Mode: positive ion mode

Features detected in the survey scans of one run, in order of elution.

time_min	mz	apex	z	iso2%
15.64	662.665	8.7e1	-	-
15.64	591.582	8.5e1	-	-
15.64	581.593	7.6e1	-	-
15.64	674.654	6.3e1	-	-
15.64	622.636	1.1e2	-	-
15.64	532.487	6.8e1	-	-
15.64	511.506	4.3e1	-	-
15.64	762.808	1.6e1	-	-
15.65	636.650	1.1e2	1	-
15.65	588.563	1.1e2	-	-
15.65	482.478	6.6e1	-	-
15.65	635.632	5.9e1	-	-
15.65	558.511	4.8e1	-	-
15.65	752.698	1.8e1	-	-
15.66	223.994	7.2e1	-	-
15.66	607.611	6.8e1	-	-
15.67	340.361	1.7e1	-	-
15.68	384.358	9.4e1	-	-
15.68	605.594	7.4e1	-	-
15.68	714.718	3.7e1	-	-
15.69	602.573	1.1e2	1	-
15.69	688.674	6.7e1	-	-
15.69	542.560	5.4e1	-	-
15.69	582.604	9.8e1	-	-
15.69	112.518	7.3e1	-	-
15.69	577.569	7.1e1	-	-
15.69	595.596	7.0e1	-	-
15.69	145.962	5.3e1	-	-
15.69	547.499	3.9e1	-	-
15.69	504.455	2.7e1	-	-
15.69	754.733	2.4e1	-	-
15.70	588.554	1.1e2	-	-
15.70	534.509	1.1e2	-	-
15.70	512.529	8.1e1	-	-
15.70	658.624	7.6e1	-	-
15.70	495.481	2.9e1	-	-
15.70	466.423	2.5e1	-	-
15.70	430.914	2.2e1	-	-
15.71	662.670	9.1e1	-	-
15.71	569.596	5.9e1	-	-
15.71	535.502	5.5e1	-	-
15.71	101.510	2.8e1	-	-
15.72	650.663	1.1e2	-	-
15.72	634.640	1.1e2	-	-
15.72	574.538	1.1e2	-	-
15.72	565.560	8.9e1	-	-
15.72	647.633	6.0e1	-	-
15.72	506.469	5.1e1	-	-
15.72	527.549	4.1e1	-	-
15.72	685.650	3.0e1	-	-
15.72	697.653	2.4e1	-	-
15.72	711.691	1.7e1	-	-
15.73	596.618	1.1e2	-	-
15.73	624.648	9.5e1	-	-
15.73	508.495	8.9e1	-	-
15.73	551.544	8.2e1	-	-
15.73	144.988	7.6e1	-	-
15.73	599.531	3.2e1	-	-
15.73	101.008	2.1e1	-	-
15.74	677.680	5.0e1	-	-
15.74	100.015	4.0e1	-	-
15.74	509.490	3.9e1	-	-
15.74	147.946	1.3e1	-	-
15.75	583.599	5.6e1	-	-
15.75	601.567	4.9e1	-	-
15.75	593.585	1.0e2	-	-
15.75	600.552	8.9e1	-	-
15.75	617.590	6.0e1	-	-
15.75	716.704	4.7e1	-	-
15.75	146.986	3.7e1	-	-
15.75	456.464	2.4e1	-	-
15.76	636.645	1.1e2	-	-
15.76	614.570	8.9e1	-	-
15.76	553.560	8.1e1	-	-
15.76	520.495	7.8e1	-	-
15.76	555.575	7.6e1	-	-
15.76	525.535	5.4e1	-	-
15.77	652.654	8.5e1	-	-
15.77	607.608	8.2e1	-	-
15.77	678.693	7.5e1	-	-
15.77	575.531	6.5e1	-	-
15.78	630.613	1.0e2	-	-
15.78	407.335	9.1e1	-	-
15.78	553.551	8.4e1	-	-
15.78	605.587	8.3e1	-	-
15.78	498.513	7.1e1	-	-
15.78	182.966	5.8e1	-	-
15.78	573.510	4.6e1	-	-
15.78	613.539	3.4e1	-	-
15.79	526.530	1.0e2	-	-
15.79	539.543	7.6e1	-	-
15.79	572.525	6.4e1	-	-
15.79	494.471	6.2e1	-	-
15.79	639.656	4.3e1	-	-
15.79	158.975	3.2e1	-	-
15.80	505.256	7.6e1	-	-
15.80	674.675	6.8e1	-	-
15.80	598.596	5.9e1	-	-
15.80	523.510	5.5e1	-	-
15.80	583.464	1.8e1	-	-
15.80	644.608	8.5e1	-	-
15.80	577.560	8.2e1	-	-
15.80	539.533	7.4e1	-	-
15.80	525.520	6.3e1	-	-
15.80	774.725	2.2e1	-	-
15.80	748.804	1.4e1	-	-
15.81	498.504	8.1e1	-	-
15.81	140.995	7.2e1	-	-
15.81	186.989	4.5e1	-	-
15.81	492.462	4.4e1	-	-
15.82	610.631	1.1e2	-	-
15.82	624.642	1.0e2	-	-
15.82	662.659	9.0e1	-	-
15.82	595.610	8.4e1	-	-
15.82	518.465	5.0e1	-	-
15.82	113.022	4.4e1	-	-
15.82	730.728	3.7e1	-	-
15.82	136.030	2.2e1	-	-
15.82	101.511	2.1e1	-	-
15.82	103.954	1.8e1	-	-
15.83	529.540	2.3e1	-	-
15.84	609.616	8.2e1	-	-
15.84	629.576	5.0e1	-	-
15.84	705.697	3.5e1	-	-
15.84	454.429	1.9e1	-	-
15.85	567.574	9.2e1	-	-
15.85	635.631	7.6e1	-	-
15.85	505.265	6.9e1	-	-
15.85	141.001	6.7e1	-	-
15.85	631.608	6.0e1	-	-
15.85	530.476	3.8e1	-	-
15.86	638.667	9.5e1	-	-
15.86	656.605	6.8e1	-	-
15.86	523.519	5.7e1	-	-
15.86	659.638	5.5e1	-	-
15.86	145.961	4.3e1	-	-
15.86	599.574	3.4e1	-	-
15.86	492.453	3.1e1	-	-
15.86	715.712	2.0e1	-	-
15.86	452.440	2.0e1	-	-
15.86	101.012	1.6e1	-	-
15.86	676.678	8.7e1	-	-
15.86	698.669	4.5e1	-	-
15.86	509.470	3.8e1	-	-
15.87	650.666	1.1e2	-	-
15.87	534.505	9.4e1	-	-
15.87	560.526	8.6e1	-	-
15.87	586.540	7.1e1	-	-
15.87	665.668	5.6e1	-	-
15.87	601.547	4.9e1	-	-
15.87	584.490	3.3e1	-	-
15.88	520.492	7.1e1	-	-
15.88	182.970	6.3e1	-	-
15.88	514.517	4.3e1	-	-
15.88	102.095	2.3e1	-	-
15.89	611.623	4.7e1	-	-
15.89	226.953	4.1e1	-	-
15.89	729.704	2.3e1	-	-
15.90	630.603	1.0e2	-	-
15.90	664.689	9.3e1	-	-
15.90	581.591	9.0e1	-	-
15.90	663.652	5.8e1	-	-
15.90	675.655	4.4e1	-	-
15.90	223.998	4.2e1	-	-
15.90	681.719	3.1e1	-	-
15.90	633.427	1.5e1	-	-
15.91	621.620	9.4e1	-	-
15.91	609.612	7.7e1	-	-
15.91	654.636	6.7e1	-	-
15.91	603.568	6.2e1	-	-
15.91	708.731	3.3e1	-	-
15.91	591.577	9.3e1	-	-
15.91	560.518	8.9e1	-	-
15.91	614.563	7.2e1	-	-
15.91	533.496	3.6e1	-	-
15.91	486.507	2.4e1	-	-
15.92	662.657	1.1e2	-	-
15.92	626.610	7.3e1	-	-
15.92	716.705	5.5e1	-	-
15.92	547.506	4.7e1	-	-
15.92	657.620	4.1e1	-	-
15.92	145.964	3.6e1	-	-
15.93	607.600	1.0e2	-	-
15.93	644.621	9.7e1	-	-
15.93	565.567	9.2e1	-	-
15.93	551.549	7.2e1	-	-
15.93	601.551	4.9e1	-	-
15.93	713.691	2.3e1	-	-
15.93	748.757	2.3e1	-	-
15.94	635.646	7.6e1	-	-
15.94	158.970	4.5e1	-	-
15.94	521.502	4.3e1	-	-
15.94	695.698	3.5e1	-	-
15.94	466.447	2.9e1	-	-
15.94	770.738	2.3e1	-	-
15.94	478.447	2.0e1	-	-
15.95	526.534	1.0e2	-	-
15.95	512.520	8.6e1	-	-
15.95	658.629	8.1e1	-	-
15.95	702.693	6.5e1	-	-
15.95	643.603	5.6e1	-	-
15.95	525.527	5.2e1	-	-
15.95	504.462	3.7e1	-	-
15.95	103.957	2.5e1	-	-
15.95	165.992	1.6e1	-	-
15.96	644.612	8.8e1	-	-
15.96	143.966	7.4e1	-	-
15.96	441.320	5.5e1	-	-
15.96	703.665	2.4e1	-	-
15.97	674.672	8.3e1	-	-
15.97	452.431	2.3e1	-	-
15.97	545.462	2.0e1	-	-
15.97	638.656	1.0e2	-	-
15.97	630.601	9.6e1	-	-
15.97	609.623	8.9e1	-	-
15.97	559.509	3.4e1	-	-
15.97	774.761	1.6e1	-	-
15.98	690.691	7.0e1	-	-
15.99	603.560	7.1e1	-	-
15.99	572.530	6.3e1	-	-
15.99	677.690	5.1e1	-	-
15.99	481.462	2.3e1	-	-
16.00	660.640	1.1e2	-	-
16.00	654.652	6.7e1	-	-
16.00	704.702	6.2e1	-	-
16.00	651.665	5.4e1	-	-
16.01	623.628	7.4e1	-	-
16.01	584.583	6.3e1	-	-
16.01	728.722	4.3e1	-	-
16.01	627.558	4.0e1	-	-
16.01	671.615	3.3e1	-	-
16.01	738.691	2.4e1	-	-
16.01	165.998	1.6e1	-	-
16.02	648.653	1.1e2	-	-
16.02	678.685	8.2e1	-	-
16.02	635.632	8.1e1	-	-
16.02	700.679	5.7e1	-	-
16.02	480.451	4.5e1	-	-
16.02	674.660	8.1e1	-	-
16.02	642.602	8.0e1	-	-
16.02	186.985	4.5e1	-	-
16.02	509.496	3.6e1	-	-
16.02	129.994	1.9e1	-	-
16.02	438.400	1.5e1	-	-
16.02	101.013	1.3e1	-	-
16.03	222.152	1.1e2	-	-
16.03	182.974	2.9e1	-	-
16.03	333.308	2.7e1	-	-
16.03	103.959	2.4e1	-	-
16.04	581.586	9.8e1	-	-
16.04	567.564	8.9e1	-	-
16.04	534.509	8.8e1	-	-
16.04	496.491	7.7e1	-	-
16.04	498.503	6.6e1	-	-
16.04	141.000	4.5e1	-	-
16.04	516.468	3.4e1	-	-
16.05	607.593	9.8e1	-	-
16.05	139.992	9.5e1	-	-
16.05	652.677	8.2e1	-	-
16.05	543.538	2.1e1	-	-
16.06	598.623	5.0e1	-	-
16.06	141.991	4.8e1	-	-
16.06	511.503	4.5e1	-	-
16.07	522.507	1.2e2	-	-
16.07	579.562	8.7e1	-	-
16.07	553.555	8.5e1	-	-
16.07	600.569	6.4e1	-	-
16.07	706.724	5.4e1	-	-
16.07	705.710	3.5e1	-	-
16.08	644.615	1.0e2	-	-
16.08	605.591	8.5e1	-	-
16.08	661.640	6.3e1	-	-
16.08	589.558	6.1e1	-	-
16.08	146.984	4.3e1	-	-
16.08	664.685	9.8e1	-	-
16.08	534.499	7.2e1	-	-
16.08	586.536	6.8e1	-	-
16.08	558.516	5.6e1	-	-
16.08	708.720	4.9e1	-	-
16.08	497.490	3.3e1	-	-
16.08	517.435	2.5e1	-	-
16.09	614.569	7.8e1	-	-
16.09	688.673	7.5e1	-	-
16.09	527.548	4.4e1	-	-
16.10	672.642	9.3e1	-	-
16.10	593.583	9.1e1	-	-
16.10	512.528	8.5e1	-	-
16.10	633.620	8.3e1	-	-
16.10	617.579	8.0e1	-	-
16.10	563.536	7.4e1	-	-
16.10	637.640	6.7e1	-	-
16.10	657.628	3.8e1	-	-
16.10	142.990	2.1e1	-	-
16.10	100.014	1.4e1	-	-
16.11	577.561	8.1e1	-	-
16.11	690.699	7.2e1	-	-
16.11	113.014	3.2e1	-	-
16.11	265.959	3.0e1	-	-
16.12	638.658	9.3e1	-	-
16.12	680.688	7.1e1	-	-
16.12	645.615	6.9e1	-	-
16.12	639.650	6.5e1	-	-
16.12	494.468	6.1e1	-	-
16.12	136.029	2.7e1	-	-
16.13	602.570	1.1e2	-	-
16.13	565.561	9.3e1	-	-
16.13	534.513	8.3e1	-	-
16.13	549.510	6.2e1	-	-
16.13	663.665	5.4e1	-	-
16.13	644.623	9.7e1	-	-
16.13	625.642	6.4e1	-	-
16.13	698.665	4.9e1	-	-
16.13	511.513	4.3e1	-	-
16.13	470.473	3.8e1	-	-
16.14	593.590	1.0e2	-	-
16.14	609.626	9.5e1	-	-
16.14	139.995	7.2e1	-	-
16.14	665.680	6.5e1	-	-
16.14	700.680	6.1e1	-	-
16.14	525.520	5.7e1	-	-
16.14	541.569	5.2e1	-	-
16.14	693.683	4.4e1	-	-
16.14	186.989	3.1e1	-	-
16.14	145.959	2.7e1	-	-
16.14	103.955	2.6e1	-	-
16.14	441.309	1.5e1	-	-
16.15	660.652	1.1e2	-	-
16.15	650.659	1.1e2	-	-
16.15	678.689	8.6e1	-	-
16.15	586.545	6.2e1	-	-
16.15	682.625	4.0e1	-	-
16.15	713.671	2.7e1	-	-
16.16	674.660	8.5e1	-	-
16.16	589.540	7.3e1	-	-
16.16	702.697	6.7e1	-	-
16.16	549.522	4.7e1	-	-
16.16	490.437	2.6e1	-	-
16.17	574.540	1.1e2	-	-
16.17	687.663	4.8e1	-	-
16.18	144.987	8.4e1	-	-
16.18	718.738	5.3e1	-	-
16.18	141.988	4.2e1	-	-
16.18	557.461	1.8e1	-	-
16.19	593.582	8.8e1	-	-
16.19	184.990	6.2e1	-	-
16.19	565.556	8.1e1	-	-
16.19	686.674	6.7e1	-	-
16.19	670.627	6.1e1	-	-
16.19	539.536	6.0e1	-	-
16.19	671.625	5.0e1	-	-
16.19	103.958	3.0e1	-	-
16.20	662.664	1.1e2	-	-
16.20	510.512	8.1e1	-	-
16.20	704.717	5.7e1	-	-
16.20	141.000	4.6e1	-	-
16.20	726.679	3.9e1	-	-
16.20	365.113	3.0e1	-	-
16.21	658.642	8.6e1	-	-
16.21	628.589	8.4e1	-	-
16.21	583.609	6.5e1	-	-
16.21	532.500	4.9e1	-	-
16.21	146.989	3.9e1	-	-
16.22	595.606	9.8e1	-	-
16.22	528.539	4.3e1	-	-
16.22	171.159	1.2e1	-	-
16.23	524.532	9.8e1	-	-
16.23	406.339	9.0e1	-	-
16.23	609.611	8.8e1	-	-
16.23	603.570	7.7e1	-	-
16.23	766.742	2.4e1	-	-
16.24	621.611	8.7e1	-	-
16.24	640.639	6.8e1	-	-
16.24	139.994	5.7e1	-	-
16.24	265.976	4.7e1	-	-
16.24	683.618	3.3e1	-	-
16.24	635.639	9.6e1	-	-
16.24	567.573	8.3e1	-	-
16.24	615.564	6.8e1	-	-
16.24	702.685	6.4e1	-	-
16.24	589.547	6.1e1	-	-
16.24	714.702	4.9e1	-	-
16.24	730.715	4.4e1	-	-
16.24	736.776	3.0e1	-	-
16.24	744.723	2.8e1	-	-
16.25	522.510	8.9e1	-	-
16.25	652.667	8.8e1	-	-
16.25	672.654	8.3e1	-	-
16.25	659.632	6.4e1	-	-
16.25	661.634	6.2e1	-	-
16.25	572.517	5.5e1	-	-
16.25	170.102	1.8e1	-	-
16.26	674.660	8.8e1	-	-
16.26	586.551	6.4e1	-	-
16.26	688.658	6.4e1	-	-
16.26	680.714	6.1e1	-	-
16.26	480.453	3.9e1	-	-
16.26	456.456	2.1e1	-	-
16.27	430.921	5.8e1	-	-
16.27	742.733	2.3e1	-	-
16.27	186.991	2.0e1	-	-
